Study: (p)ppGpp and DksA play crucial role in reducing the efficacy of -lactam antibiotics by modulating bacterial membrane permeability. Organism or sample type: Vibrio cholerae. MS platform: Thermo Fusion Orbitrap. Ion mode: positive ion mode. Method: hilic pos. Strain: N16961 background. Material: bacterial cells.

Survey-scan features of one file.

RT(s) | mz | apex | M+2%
139 | 712.5673 | 2.2e4 | -
139 | 551.5600 | 2.2e4 | -
139 | 313.5457 | 2.1e4 | -
139 | 874.5731 | 2.0e4 | 61
139 | 416.5566 | 1.6e4 | -
139 | 654.0735 | 1.3e4 | -
139 | 469.5597 | 1.3e4 | -
139 | 977.0843 | 1.3e4 | -
139 | 825.0642 | 1.1e4 | -
139 | 183.0347 | 1.1e4 | -
139 | 288.0412 | 8.7e3 | -
139 | 484.0188 | 8.6e3 | -
139 | 927.0778 | 8.0e3 | -
139 | 870.5786 | 7.6e3 | -
139 | 580.5597 | 7.2e3 | -
139 | 290.0025 | 7.2e3 | -
140 | 876.0707 | 8.2e4 | 42
140 | 232.0438 | 7.8e4 | -
140 | 389.0565 | 7.5e4 | -
140 | 503.0511 | 6.2e4 | -
140 | 339.0487 | 6.2e4 | -
140 | 364.5520 | 6.0e4 | -
140 | 609.0575 | 6.0e4 | -
140 | 471.5570 | 5.7e4 | -
140 | 344.0414 | 4.8e4 | -
140 | 337.0517 | 3.4e4 | -
140 | 819.0738 | 3.2e4 | -
140 | 341.0455 | 3.1e4 | -
140 | 470.5585 | 3.0e4 | -
140 | 194.0701 | 2.9e4 | -
140 | 312.5472 | 2.8e4 | -
140 | 196.0671 | 2.8e4 | -
140 | 821.0702 | 2.7e4 | -
140 | 611.0544 | 2.5e4 | -
140 | 981.0790 | 2.3e4 | -
140 | 817.0768 | 2.1e4 | -
140 | 869.0808 | 2.0e4 | -
140 | 554.5556 | 2.0e4 | -
140 | 872.5763 | 1.8e4 | -
140 | 725.0497 | 1.6e4 | -
140 | 978.0834 | 1.6e4 | -
140 | 526.5575 | 1.5e4 | -
140 | 525.5590 | 1.5e4 | -
140 | 249.0704 | 1.4e4 | -
140 | 666.0545 | 1.4e4 | -
140 | 527.5560 | 1.2e4 | -
140 | 362.5549 | 1.1e4 | -
140 | 482.0219 | 9.2e3 | -
140 | 578.5619 | 8.8e3 | -
140 | 236.0379 | 8.3e3 | -
140 | 606.5613 | 8.0e3 | -
140 | 309.5516 | 7.5e3 | -
140 | 343.0418 | 7.3e3 | -
140 | 523.5622 | 6.2e3 | -
142 | 418.5537 | 5.6e4 | -
142 | 473.5540 | 4.9e4 | -
142 | 604.0651 | 4.6e4 | -
142 | 363.5535 | 3.7e4 | -
142 | 367.5476 | 3.6e4 | -
142 | 724.5298 | 3.0e4 | -
142 | 310.5502 | 2.4e4 | -
142 | 726.5279 | 1.8e4 | -
142 | 555.5545 | 1.7e4 | -
142 | 711.5682 | 1.6e4 | -
142 | 524.5603 | 1.3e4 | -
142 | 350.5121 | 1.0e4 | -
142 | 105.0902 | 9.4e3 | -
142 | 403.5154 | 9.2e3 | -
142 | 456.5185 | 7.5e3 | -
144 | 563.5236 | 5.2e4 | -
144 | 723.5319 | 3.1e4 | -
144 | 565.5207 | 2.6e4 | -
144 | 402.5169 | 6.9e3 | -
146 | 256.2999 | 8.1e4 | -
146 | 316.2232 | 2.4e4 | -
146 | 102.0551 | 1.7e4 | -
146 | 312.3262 | 9.3e3 | -
146 | 84.0445 | 7.8e3 | -
146 | 128.0707 | 7.4e3 | -
146 | 193.1084 | 6.3e3 | -
146 | 112.0758 | 6.2e3 | -
148 | 756.9228 | 9.3e4 | -
148 | 758.9200 | 6.1e4 | -
148 | 750.9316 | 5.0e4 | -
148 | 360.2017 | 4.6e4 | -
148 | 290.2690 | 4.1e4 | -
148 | 376.2595 | 4.0e4 | -
148 | 760.9173 | 3.6e4 | -
148 | 398.1308 | 3.0e4 | -
148 | 327.1068 | 2.5e4 | -
148 | 738.9514 | 2.5e4 | -
149 | 282.1197 | 9.2e4 | -
149 | 302.2075 | 8.9e4 | -
149 | 775.8551 | 6.4e4 | -
149 | 777.8522 | 5.2e4 | -
149 | 796.7846 | 5.0e4 | -
149 | 773.8580 | 4.5e4 | -
149 | 125.0364 | 4.3e4 | -
149 | 798.7817 | 4.2e4 | -
149 | 218.1751 | 4.0e4 | -
149 | 794.7870 | 3.4e4 | -
149 | 819.7114 | 3.1e4 | -
149 | 779.8493 | 3.1e4 | -
149 | 800.7788 | 2.5e4 | -
149 | 771.8610 | 2.4e4 | -
149 | 119.0605 | 2.4e4 | -
149 | 173.0921 | 2.2e4 | -
149 | 815.7163 | 2.2e4 | -
149 | 272.1857 | 1.8e4 | -
149 | 838.6430 | 1.6e4 | -
149 | 115.0754 | 7.7e3 | -
151 | 137.0588 | 3.0e4 | -
151 | 119.0353 | 2.7e4 | -
151 | 342.2388 | 2.6e4 | -
151 | 414.9240 | 2.5e4 | -
151 | 394.9212 | 2.3e4 | -
151 | 472.5765 | 2.3e4 | -
151 | 439.9954 | 2.2e4 | -
151 | 475.9539 | 2.1e4 | -
151 | 504.8305 | 1.6e4 | -
151 | 340.1636 | 1.6e4 | -
151 | 183.1128 | 1.6e4 | -
151 | 618.4445 | 1.5e4 | -
151 | 136.9505 | 1.5e4 | -
151 | 564.7864 | 1.5e4 | -
151 | 466.5847 | 1.4e4 | -
151 | 454.6053 | 1.3e4 | -
151 | 384.1628 | 1.1e4 | -
151 | 154.0724 | 1.0e4 | -
151 | 474.5741 | 1.0e4 | -
151 | 360.9606 | 1.0e4 | -
151 | 298.0969 | 9.9e3 | -
151 | 562.7893 | 8.8e3 | -
151 | 480.2804 | 8.8e3 | -
151 | 571.8865 | 7.7e3 | -
151 | 546.6619 | 7.7e3 | -
151 | 217.1071 | 7.4e3 | -
151 | 381.2174 | 7.3e3 | -
151 | 452.3219 | 6.0e3 | -
153 | 264.7554 | 3.6e4 | -
153 | 468.5819 | 3.4e4 | -
153 | 470.5792 | 3.0e4 | -
153 | 396.7995 | 2.6e4 | -
153 | 486.5531 | 2.4e4 | -
153 | 216.1595 | 2.3e4 | -
153 | 258.1701 | 2.2e4 | -
153 | 331.3400 | 2.1e4 | -
153 | 580.7605 | 2.0e4 | -
153 | 582.7577 | 2.0e4 | -
153 | 305.2687 | 1.9e4 | -
153 | 137.1394 | 1.9e4 | -
153 | 259.1289 | 1.8e4 | -
153 | 434.8927 | 1.6e4 | -
153 | 658.9938 | 1.5e4 | -
153 | 178.0355 | 1.4e4 | -
153 | 530.6879 | 1.3e4 | -
153 | 566.7839 | 1.3e4 | -
153 | 660.9909 | 1.3e4 | -
153 | 384.8201 | 1.2e4 | -
153 | 452.6079 | 1.2e4 | -
153 | 378.9474 | 1.1e4 | -
153 | 647.9693 | 1.1e4 | -
153 | 272.2948 | 1.1e4 | -
153 | 137.1071 | 1.0e4 | -
153 | 448.2542 | 9.0e3 | -
153 | 556.2754 | 8.7e3 | -
153 | 98.0602 | 8.0e3 | -
153 | 436.2545 | 7.3e3 | -
155 | 170.0925 | 7.9e4 | -
155 | 340.9914 | 6.6e4 | -
155 | 295.0663 | 6.6e4 | -
155 | 437.9981 | 5.4e4 | -
155 | 432.8952 | 4.6e4 | -
155 | 674.9675 | 4.4e4 | 86
155 | 458.9054 | 3.0e4 | -
155 | 460.9027 | 2.7e4 | -
155 | 500.1040 | 2.5e4 | -
155 | 442.9315 | 2.4e4 | -
155 | 110.0350 | 2.3e4 | -
155 | 380.8255 | 2.2e4 | -
155 | 601.0351 | 2.0e4 | -
155 | 640.8688 | 1.9e4 | -
155 | 444.9288 | 1.7e4 | -
155 | 320.9886 | 1.7e4 | -
155 | 324.8642 | 1.6e4 | -
155 | 274.0813 | 1.6e4 | -
155 | 430.2436 | 1.5e4 | -
155 | 283.0327 | 1.4e4 | -
155 | 578.7634 | 1.3e4 | -
155 | 644.8635 | 1.2e4 | -
155 | 568.9340 | 8.7e3 | -
155 | 374.3631 | 8.5e3 | -
155 | 370.1359 | 7.9e3 | -
155 | 424.0214 | 6.4e3 | -
156 | 175.9988 | 7.2e4 | -
156 | 214.9557 | 2.3e4 | -
156 | 398.7967 | 2.3e4 | -
156 | 136.9517 | 2.3e4 | -
156 | 322.8669 | 2.0e4 | -
156 | 642.8664 | 2.0e4 | -
156 | 137.0292 | 1.6e4 | -
156 | 297.0848 | 1.6e4 | -
156 | 514.9859 | 1.2e4 | -
156 | 626.8922 | 9.3e3 | -
156 | 488.8567 | 8.6e3 | -
156 | 566.9365 | 7.7e3 | -
156 | 235.1904 | 7.5e3 | -
156 | 280.1625 | 5.9e3 | -
158 | 196.9836 | 5.6e4 | -
158 | 137.0657 | 5.1e4 | -
158 | 306.8688 | 3.7e4 | -
158 | 353.2224 | 3.3e4 | -
158 | 348.0916 | 2.9e4 | -
158 | 367.2381 | 2.9e4 | -
158 | 137.0610 | 2.8e4 | -
158 | 242.2843 | 2.3e4 | -
158 | 222.9769 | 2.3e4 | -
158 | 308.8663 | 2.1e4 | -
158 | 228.2687 | 1.5e4 | -
158 | 402.1270 | 1.4e4 | -
158 | 468.2722 | 1.3e4 | -
158 | 203.2230 | 1.1e4 | -
158 | 452.8799 | 1.0e4 | -
158 | 477.9513 | 9.7e3 | -
158 | 365.0625 | 8.5e3 | -
158 | 184.0638 | 8.1e3 | -
158 | 332.3313 | 7.6e3 | -
158 | 513.9279 | 7.6e3 | -
158 | 255.2432 | 7.3e3 | -
158 | 450.6108 | 7.2e3 | -
158 | 282.2793 | 6.2e3 | -
160 | 266.0885 | 6.7e4 | -
160 | 460.2695 | 4.0e4 | -
160 | 342.9886 | 2.5e4 | -
160 | 414.2154 | 2.4e4 | -
160 | 506.8279 | 2.0e4 | -
160 | 137.0311 | 1.9e4 | -
160 | 416.9212 | 1.7e4 | -
160 | 402.0215 | 1.1e4 | -
160 | 271.0747 | 1.1e4 | -
160 | 213.9610 | 1.0e4 | -
160 | 325.1018 | 9.9e3 | -
160 | 146.0271 | 9.6e3 | -
160 | 250.1298 | 7.6e3 | -
160 | 548.6593 | 7.4e3 | -
160 | 221.1384 | 7.2e3 | -
160 | 334.3034 | 7.1e3 | -
160 | 107.0704 | 6.2e3 | -
160 | 139.0695 | 5.7e3 | -
162 | 430.8980 | 5.8e4 | -
162 | 137.0253 | 2.3e4 | -
162 | 114.0663 | 1.7e4 | -
162 | 427.0876 | 1.7e4 | -
162 | 188.0917 | 1.5e4 | -
162 | 268.1568 | 1.4e4 | -
162 | 532.6854 | 1.1e4 | -
162 | 396.9188 | 1.1e4 | -
162 | 175.0304 | 1.0e4 | -
162 | 593.2067 | 9.7e3 | -
162 | 656.6904 | 9.5e3 | -
162 | 268.0639 | 9.2e3 | -
162 | 306.2428 | 7.9e3 | -
162 | 199.0012 | 7.1e3 | -
162 | 405.1395 | 6.3e3 | -
162 | 178.1227 | 5.9e3 | -
162 | 300.2018 | 5.7e3 | -
163 | 246.2064 | 6.9e4 | -
163 | 166.9507 | 2.9e4 | -
163 | 270.1112 | 2.5e4 | -
163 | 165.0509 | 2.2e4 | -
163 | 508.8252 | 1.2e4 | -
163 | 266.9416 | 1.1e4 | -
163 | 269.2744 | 1.1e4 | -
163 | 490.8540 | 9.6e3 | -
165 | 331.1249 | 8.4e4 | -
165 | 227.1026 | 6.3e4 | -
165 | 267.8467 | 8.4e3 | -
167 | 327.0937 | 3.2e4 | -
167 | 137.1074 | 1.3e4 | -
167 | 304.7428 | 8.3e3 | -
167 | 124.0870 | 6.4e3 | -
167 | 115.0503 | 5.6e3 | -
169 | 311.1463 | 6.5e4 | -
169 | 244.2636 | 3.0e4 | -
169 | 284.0990 | 2.2e4 | -
169 | 223.1077 | 2.0e4 | -
169 | 176.0376 | 1.5e4 | -
169 | 370.1740 | 1.4e4 | -
169 | 364.9817 | 1.3e4 | -
169 | 373.2447 | 1.3e4 | -
169 | 170.8544 | 1.2e4 | -
169 | 283.1149 | 1.0e4 | -
169 | 204.0282 | 1.0e4 | -
169 | 427.2915 | 8.3e3 | -
169 | 813.7193 | 7.0e3 | -
170 | 260.7609 | 7.6e4 | -
170 | 520.1899 | 4.3e4 | -
170 | 403.2552 | 1.9e4 | -
170 | 164.0567 | 1.9e4 | -
170 | 488.5505 | 1.7e4 | -
170 | 248.7813 | 1.5e4 | -
170 | 268.1598 | 1.2e4 | -
170 | 546.5092 | 1.1e4 | -
170 | 402.9375 | 8.6e3 | -
170 | 366.9791 | 8.3e3 | -
170 | 620.4414 | 8.0e3 | -
170 | 779.8494 | 7.9e3 | -
172 | 166.0724 | 8.5e4 | -
172 | 336.6907 | 7.3e4 | -
172 | 114.8939 | 6.5e4 | -
172 | 334.6934 | 5.0e4 | -
172 | 410.6233 | 4.0e4 | -
172 | 186.8283 | 4.0e4 | -
172 | 275.0751 | 3.9e4 | -
172 | 253.0932 | 2.8e4 | -
172 | 396.6466 | 2.8e4 | -
172 | 484.5559 | 2.4e4 | -
172 | 188.8253 | 2.4e4 | -
172 | 838.6430 | 2.0e4 | -
172 | 340.6854 | 1.9e4 | -
172 | 392.6520 | 1.8e4 | -
172 | 408.6260 | 1.7e4 | -
172 | 398.6441 | 1.3e4 | -
172 | 560.4859 | 1.3e4 | -
172 | 495.6010 | 1.2e4 | -
172 | 824.6665 | 1.2e4 | -
172 | 482.5587 | 1.1e4 | -
172 | 558.4884 | 1.1e4 | -
172 | 542.5144 | 1.1e4 | -
172 | 801.7398 | 1.0e4 | -
172 | 882.4994 | 9.7e3 | -
172 | 126.0663 | 9.4e3 | -
172 | 329.0050 | 9.2e3 | -
172 | 324.7115 | 9.0e3 | -
172 | 379.1977 | 9.0e3 | -
172 | 442.2566 | 8.7e3 | -
172 | 528.5377 | 8.6e3 | -
172 | 266.7530 | 8.1e3 | -
172 | 799.7425 | 8.1e3 | -
172 | 526.5406 | 7.2e3 | -
172 | 419.6710 | 6.8e3 | -
172 | 302.7457 | 6.7e3 | -
172 | 352.9125 | 6.6e3 | -
172 | 125.1074 | 6.0e3 | -
174 | 143.1179 | 5.2e4 | -
174 | 338.6881 | 4.6e4 | -
174 | 96.9219 | 3.2e4 | -
174 | 412.6206 | 2.9e4 | -
174 | 326.1477 | 2.2e4 | -
174 | 267.1339 | 1.9e4 | -
174 | 200.2373 | 1.8e4 | -
174 | 817.7139 | 1.7e4 | -
174 | 819.7108 | 1.7e4 | -
174 | 544.5118 | 1.6e4 | -
174 | 859.5724 | 1.6e4 | -
174 | 840.6404 | 1.5e4 | -
174 | 167.0914 | 1.3e4 | -
174 | 864.5281 | 1.2e4 | -
174 | 800.7790 | 1.2e4 | -
174 | 857.5750 | 1.1e4 | -
174 | 421.6683 | 1.1e4 | -
174 | 885.4574 | 1.1e4 | -
174 | 887.4548 | 1.1e4 | -
174 | 562.4829 | 1.0e4 | -
174 | 842.6375 | 1.0e4 | -
174 | 214.2529 | 9.8e3 | -
174 | 115.1231 | 8.8e3 | -
174 | 820.6721 | 8.6e3 | -
174 | 863.5670 | 8.5e3 | -
174 | 322.2590 | 8.3e3 | -
174 | 292.0462 | 8.0e3 | -
174 | 901.4317 | 7.6e3 | -
174 | 511.5748 | 7.5e3 | -
174 | 721.5066 | 7.2e3 | -
174 | 862.5308 | 7.0e3 | -
174 | 273.8031 | 6.6e3 | -
174 | 826.6634 | 6.5e3 | -
174 | 490.5480 | 6.3e3 | -
174 | 792.7902 | 6.2e3 | -
174 | 134.0271 | 6.2e3 | -
176 | 543.2047 | 2.6e4 | -
176 | 82.0527 | 2.0e4 | -
176 | 385.3425 | 1.6e4 | -
176 | 172.8514 | 9.1e3 | -
176 | 823.7052 | 6.0e3 | -
177 | 318.2024 | 4.8e4 | -
177 | 651.7444 | 1.8e4 | -
177 | 356.1582 | 8.6e3 | -
179 | 627.1202 | 9.1e4 | -
179 | 427.9496 | 6.7e4 | -
179 | 501.8820 | 5.9e4 | -
179 | 409.9782 | 5.9e4 | -
179 | 499.8847 | 5.7e4 | -
179 | 168.0655 | 5.0e4 | -
179 | 483.9107 | 3.9e4 | -
179 | 418.2185 | 3.9e4 | -
179 | 144.0656 | 3.8e4 | -
179 | 485.9081 | 3.5e4 | -
179 | 575.8144 | 3.3e4 | -
179 | 320.1454 | 3.1e4 | -
